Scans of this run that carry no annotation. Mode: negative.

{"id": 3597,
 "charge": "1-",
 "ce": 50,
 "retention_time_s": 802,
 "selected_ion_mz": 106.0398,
 "mz": [50.071, 54.064, 58.043, 59.995, 64.018, 65.013, 68.967, 69.098, 102.892, 106.040],
 "intensity": [23, 21, 19, 52, 159, 211, 24, 20, 20, 999]}

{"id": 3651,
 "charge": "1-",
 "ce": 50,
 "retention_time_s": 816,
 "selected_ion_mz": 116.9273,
 "mz": [73.028, 99.925, 116.927],
 "intensity": [15, 424, 999]}

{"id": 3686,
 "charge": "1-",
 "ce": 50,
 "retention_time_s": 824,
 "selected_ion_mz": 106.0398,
 "mz": [59.995, 64.018, 65.013, 66.075, 69.003, 106.040],
 "intensity": [104, 152, 237, 23, 25, 999]}

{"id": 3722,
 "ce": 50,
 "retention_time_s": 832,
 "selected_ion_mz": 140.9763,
 "mz": [79.956, 95.983, 140.976],
 "intensity": [999, 911, 72]}

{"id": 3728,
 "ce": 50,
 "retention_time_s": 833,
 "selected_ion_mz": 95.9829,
 "mz": [77.968, 79.956, 95.979, 95.983],
 "intensity": [824, 713, 247, 999]}

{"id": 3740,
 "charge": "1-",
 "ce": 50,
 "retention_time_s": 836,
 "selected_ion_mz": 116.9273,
 "mz": [73.028, 99.925, 116.927],
 "intensity": [18, 432, 999]}

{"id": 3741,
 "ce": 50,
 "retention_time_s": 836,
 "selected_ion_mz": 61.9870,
 "mz": [61.987],
 "intensity": [999]}

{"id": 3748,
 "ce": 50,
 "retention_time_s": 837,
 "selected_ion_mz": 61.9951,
 "mz": [61.987],
 "intensity": [999]}

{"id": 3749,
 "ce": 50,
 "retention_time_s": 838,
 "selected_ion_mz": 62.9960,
 "mz": [62.970, 62.996],
 "intensity": [7, 999]}

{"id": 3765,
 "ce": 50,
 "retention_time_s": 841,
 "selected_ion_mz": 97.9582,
 "mz": [80.956, 81.952, 97.958],
 "intensity": [59, 16, 999]}

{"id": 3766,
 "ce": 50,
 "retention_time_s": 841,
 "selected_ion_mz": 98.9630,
 "mz": [81.952, 81.960, 98.963],
 "intensity": [341, 47, 999]}

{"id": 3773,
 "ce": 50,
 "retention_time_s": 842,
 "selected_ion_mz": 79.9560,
 "mz": [66.064, 66.079, 71.957, 75.002, 79.956],
 "intensity": [8, 8, 7, 7, 999]}

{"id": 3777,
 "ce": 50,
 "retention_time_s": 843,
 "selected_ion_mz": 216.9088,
 "mz": [96.959],
 "intensity": [999]}

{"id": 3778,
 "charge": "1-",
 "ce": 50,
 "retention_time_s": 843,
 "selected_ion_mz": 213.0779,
 "mz": [63.961, 64.969, 65.968, 91.980, 92.049, 93.033, 93.053, 94.037, 136.043, 137.046, 141.001, 142.004, 147.100, 149.116, 156.011, 157.015, 213.078],
 "intensity": [697, 999, 62, 28, 132, 27, 155, 24, 127, 72, 225, 290, 258, 192, 79, 99, 348]}

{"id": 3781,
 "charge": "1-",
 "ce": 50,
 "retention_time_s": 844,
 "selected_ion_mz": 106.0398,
 "mz": [59.995, 60.901, 64.018, 65.013, 106.040],
 "intensity": [71, 35, 159, 204, 999]}

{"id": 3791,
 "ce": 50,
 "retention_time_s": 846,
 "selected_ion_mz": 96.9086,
 "mz": [79.956],
 "intensity": [999]}

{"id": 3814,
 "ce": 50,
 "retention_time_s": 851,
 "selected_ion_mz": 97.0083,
 "mz": [79.956],
 "intensity": [999]}

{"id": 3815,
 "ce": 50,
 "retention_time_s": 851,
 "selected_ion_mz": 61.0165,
 "mz": [60.967, 60.992],
 "intensity": [8, 999]}

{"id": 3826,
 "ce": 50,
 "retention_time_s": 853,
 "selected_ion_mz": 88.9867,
 "mz": [54.017, 60.992, 66.091, 88.987],
 "intensity": [139, 999, 190, 507]}

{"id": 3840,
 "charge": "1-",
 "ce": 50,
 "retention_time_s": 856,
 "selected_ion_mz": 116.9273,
 "mz": [73.028, 99.925, 116.927],
 "intensity": [32, 462, 999]}

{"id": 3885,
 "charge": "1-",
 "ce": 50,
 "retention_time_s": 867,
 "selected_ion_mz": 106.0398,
 "mz": [56.028, 59.995, 64.018, 65.013, 66.009, 69.032, 96.115, 106.040],
 "intensity": [26, 67, 184, 215, 32, 26, 35, 999]}

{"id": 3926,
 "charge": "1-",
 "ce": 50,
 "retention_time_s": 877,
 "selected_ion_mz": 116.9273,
 "mz": [73.028, 99.925, 116.927],
 "intensity": [17, 428, 999]}

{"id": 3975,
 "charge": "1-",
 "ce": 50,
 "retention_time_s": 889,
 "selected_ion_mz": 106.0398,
 "mz": [59.995, 64.018, 65.013, 81.941, 83.950, 87.016, 106.040],
 "intensity": [63, 162, 228, 24, 27, 25, 999]}

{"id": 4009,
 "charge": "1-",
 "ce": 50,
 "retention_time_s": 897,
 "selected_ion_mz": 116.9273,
 "mz": [73.028, 99.925, 116.927],
 "intensity": [24, 421, 999]}

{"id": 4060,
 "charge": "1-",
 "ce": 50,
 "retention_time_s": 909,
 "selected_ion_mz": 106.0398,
 "mz": [59.995, 63.088, 64.018, 65.013, 106.040],
 "intensity": [58, 27, 173, 194, 999]}

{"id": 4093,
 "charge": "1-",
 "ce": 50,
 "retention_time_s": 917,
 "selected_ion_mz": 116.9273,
 "mz": [73.028, 99.925, 116.927],
 "intensity": [16, 465, 999]}

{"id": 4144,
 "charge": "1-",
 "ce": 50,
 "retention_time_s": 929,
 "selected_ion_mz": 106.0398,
 "mz": [59.995, 64.018, 65.013, 79.029, 106.040],
 "intensity": [69, 168, 224, 22, 999]}

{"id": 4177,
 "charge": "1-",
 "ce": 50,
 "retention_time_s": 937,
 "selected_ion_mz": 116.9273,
 "mz": [73.028, 99.925, 116.927],
 "intensity": [10, 441, 999]}

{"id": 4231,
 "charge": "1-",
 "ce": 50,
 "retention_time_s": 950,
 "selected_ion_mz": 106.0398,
 "mz": [59.995, 64.018, 65.013, 106.040],
 "intensity": [54, 160, 192, 999]}

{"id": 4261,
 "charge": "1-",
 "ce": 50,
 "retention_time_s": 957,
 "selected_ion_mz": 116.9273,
 "mz": [73.028, 99.925, 116.927],
 "intensity": [19, 453, 999]}

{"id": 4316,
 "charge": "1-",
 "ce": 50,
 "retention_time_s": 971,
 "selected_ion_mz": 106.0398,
 "mz": [55.894, 59.995, 61.978, 63.018, 64.018, 65.013, 99.881, 106.040],
 "intensity": [14, 33, 16, 14, 176, 217, 15, 999]}

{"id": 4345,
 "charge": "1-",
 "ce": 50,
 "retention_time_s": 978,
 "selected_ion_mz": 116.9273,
 "mz": [73.028, 99.925, 116.927],
 "intensity": [12, 420, 999]}

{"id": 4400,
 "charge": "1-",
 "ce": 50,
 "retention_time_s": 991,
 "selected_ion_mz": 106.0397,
 "mz": [57.925, 57.994, 59.995, 64.018, 65.013, 68.971, 74.929, 106.040],
 "intensity": [17, 17, 49, 169, 224, 19, 21, 999]}

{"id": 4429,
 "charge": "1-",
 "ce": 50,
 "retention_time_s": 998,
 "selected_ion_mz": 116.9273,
 "mz": [73.028, 99.925, 116.927],
 "intensity": [9, 442, 999]}

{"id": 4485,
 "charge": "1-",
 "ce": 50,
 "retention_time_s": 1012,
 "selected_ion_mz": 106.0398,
 "mz": [57.936, 59.995, 64.018, 65.013, 103.039, 106.040],
 "intensity": [25, 59, 194, 249, 25, 999]}

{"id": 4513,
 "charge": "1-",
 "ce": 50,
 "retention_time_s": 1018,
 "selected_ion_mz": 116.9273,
 "mz": [73.028, 99.925, 116.927],
 "intensity": [15, 436, 999]}

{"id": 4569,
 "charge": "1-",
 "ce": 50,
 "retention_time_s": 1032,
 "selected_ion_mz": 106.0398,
 "mz": [59.995, 64.018, 65.013, 106.040],
 "intensity": [28, 131, 202, 999]}

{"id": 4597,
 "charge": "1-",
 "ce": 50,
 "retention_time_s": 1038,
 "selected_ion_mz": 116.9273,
 "mz": [73.028, 99.925, 116.927],
 "intensity": [16, 426, 999]}

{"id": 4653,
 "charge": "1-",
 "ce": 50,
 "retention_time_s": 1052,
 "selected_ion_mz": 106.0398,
 "mz": [59.995, 63.013, 64.018, 65.013, 89.956, 106.040],
 "intensity": [52, 23, 189, 188, 24, 999]}

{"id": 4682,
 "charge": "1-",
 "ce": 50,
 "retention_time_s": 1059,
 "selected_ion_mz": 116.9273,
 "mz": [73.028, 99.925, 116.927],
 "intensity": [22, 465, 999]}

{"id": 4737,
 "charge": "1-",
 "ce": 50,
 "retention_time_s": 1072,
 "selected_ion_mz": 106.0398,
 "mz": [59.995, 64.018, 65.013, 78.974, 87.056, 101.127, 106.040],
 "intensity": [42, 196, 255, 23, 23, 23, 999]}

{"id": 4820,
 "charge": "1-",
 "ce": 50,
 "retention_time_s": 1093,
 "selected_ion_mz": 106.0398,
 "mz": [59.995, 62.887, 64.018, 65.013, 106.040],
 "intensity": [39, 30, 177, 210, 999]}

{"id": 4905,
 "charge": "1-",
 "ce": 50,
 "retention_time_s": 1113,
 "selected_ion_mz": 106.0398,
 "mz": [59.995, 62.927, 64.018, 65.013, 106.040],
 "intensity": [44, 25, 178, 244, 999]}

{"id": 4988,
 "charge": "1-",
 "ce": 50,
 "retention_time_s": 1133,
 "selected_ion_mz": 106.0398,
 "mz": [59.995, 64.018, 65.013, 88.875, 99.991, 102.008, 106.040],
 "intensity": [19, 150, 226, 15, 17, 19, 999]}

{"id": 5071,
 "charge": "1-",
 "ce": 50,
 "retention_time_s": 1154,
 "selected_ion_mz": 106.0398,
 "mz": [57.894, 59.995, 60.082, 64.018, 65.013, 70.021, 106.040],
 "intensity": [20, 39, 18, 170, 253, 20, 999]}

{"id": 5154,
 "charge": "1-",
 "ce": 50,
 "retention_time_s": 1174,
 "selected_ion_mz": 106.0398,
 "mz": [58.048, 59.995, 62.936, 64.018, 65.013, 66.098, 106.040],
 "intensity": [23, 47, 20, 163, 240, 21, 999]}

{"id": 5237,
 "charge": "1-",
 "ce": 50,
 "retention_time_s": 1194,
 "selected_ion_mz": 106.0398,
 "mz": [59.995, 62.973, 62.988, 64.018, 65.013, 73.020, 74.894, 93.068, 106.040],
 "intensity": [37, 17, 18, 153, 225, 15, 15, 15, 999]}

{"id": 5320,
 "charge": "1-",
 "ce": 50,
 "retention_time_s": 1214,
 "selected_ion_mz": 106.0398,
 "mz": [59.995, 64.018, 65.013, 106.040],
 "intensity": [21, 196, 286, 999]}

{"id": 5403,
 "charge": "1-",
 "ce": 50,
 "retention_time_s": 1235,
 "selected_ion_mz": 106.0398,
 "mz": [59.995, 64.018, 65.013, 90.033, 106.040],
 "intensity": [38, 154, 192, 15, 999]}

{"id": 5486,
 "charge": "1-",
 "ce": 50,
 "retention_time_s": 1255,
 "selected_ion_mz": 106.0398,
 "mz": [56.026, 59.995, 64.018, 65.013, 66.019, 79.029, 102.039, 106.040],
 "intensity": [11, 16, 163, 226, 11, 16, 12, 999]}

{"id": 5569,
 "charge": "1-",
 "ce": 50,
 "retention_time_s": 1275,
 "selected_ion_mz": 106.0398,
 "mz": [59.995, 64.018, 65.013, 66.099, 77.969, 82.105, 106.040],
 "intensity": [15, 191, 208, 17, 13, 15, 999]}

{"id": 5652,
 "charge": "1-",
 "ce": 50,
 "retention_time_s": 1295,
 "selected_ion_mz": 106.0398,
 "mz": [50.075, 64.018, 65.013, 69.085, 69.100, 79.029, 96.871, 106.040],
 "intensity": [12, 196, 230, 16, 17, 16, 15, 999]}

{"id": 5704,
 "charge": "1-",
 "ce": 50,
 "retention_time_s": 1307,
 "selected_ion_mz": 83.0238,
 "mz": [65.013, 68.000, 83.024],
 "intensity": [13, 33, 999]}

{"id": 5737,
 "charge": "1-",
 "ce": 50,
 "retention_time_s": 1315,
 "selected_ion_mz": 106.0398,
 "mz": [51.006, 54.062, 59.995, 60.978, 61.990, 64.018, 65.013, 69.045, 69.916, 79.112, 106.040],
 "intensity": [15, 17, 19, 15, 16, 154, 235, 14, 14, 16, 999]}

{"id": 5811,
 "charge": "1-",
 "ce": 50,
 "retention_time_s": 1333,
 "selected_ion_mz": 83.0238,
 "mz": [62.731, 65.013, 68.000, 76.841, 83.024],
 "intensity": [18, 21, 26, 13, 999]}

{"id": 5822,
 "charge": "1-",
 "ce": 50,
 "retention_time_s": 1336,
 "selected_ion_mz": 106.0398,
 "mz": [64.018, 65.013, 68.885, 106.040],
 "intensity": [156, 201, 12, 999]}

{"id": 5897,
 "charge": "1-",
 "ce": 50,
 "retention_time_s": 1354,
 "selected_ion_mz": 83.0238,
 "mz": [60.926, 60.957, 65.013, 68.000, 83.024],
 "intensity": [15, 13, 30, 26, 999]}

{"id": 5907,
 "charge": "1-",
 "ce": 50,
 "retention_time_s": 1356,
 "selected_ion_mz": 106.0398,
 "mz": [59.995, 64.018, 64.069, 65.013, 79.029, 80.013, 89.002, 90.041, 97.979, 106.040],
 "intensity": [13, 198, 13, 225, 16, 11, 11, 10, 10, 999]}

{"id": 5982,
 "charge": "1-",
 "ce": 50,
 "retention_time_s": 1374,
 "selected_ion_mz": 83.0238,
 "mz": [65.013, 65.997, 68.000, 83.024],
 "intensity": [36, 18, 28, 999]}

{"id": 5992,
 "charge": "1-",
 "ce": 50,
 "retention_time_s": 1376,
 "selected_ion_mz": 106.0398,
 "mz": [61.045, 64.018, 65.013, 79.029, 106.040],
 "intensity": [9, 176, 250, 10, 999]}

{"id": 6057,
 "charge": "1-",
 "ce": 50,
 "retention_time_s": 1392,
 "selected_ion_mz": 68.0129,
 "mz": [50.002, 65.997, 68.013],
 "intensity": [467, 49, 999]}

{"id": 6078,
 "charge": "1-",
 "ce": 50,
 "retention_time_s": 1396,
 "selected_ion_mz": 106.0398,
 "mz": [64.018, 65.013, 75.955, 79.029, 106.040],
 "intensity": [151, 241, 7, 8, 999]}

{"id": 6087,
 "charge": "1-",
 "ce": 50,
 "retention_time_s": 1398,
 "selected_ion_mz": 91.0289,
 "mz": [50.002, 59.966, 60.995, 60.997, 64.005, 64.018, 65.013, 74.990, 91.029],
 "intensity": [330, 25, 17, 16, 14, 47, 16, 257, 999]}

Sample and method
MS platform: Q Exactive
Preparation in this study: Cells on glass fiber filters extracted with 40:40:20 methanol:acetonitrile:water with 0.01% formic acid, dried, reconstituted in water; HILIC (SeQuant ZIC-pHILIC) LC-MS on Q Exactive HF-X, polarity switching, 60-900 m/z.
Run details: method: HILIC negative mode; run type: pooled QC; chromatography: HILIC; SeQuant ZIC- pHILIC (150 x 2.1mm,5um); material: Bacterial cells
Study: Homarine catabolism: Ruegeria pomeroyi DSS-3 comparative metabolomics under homarine and glucose supported growth
Repository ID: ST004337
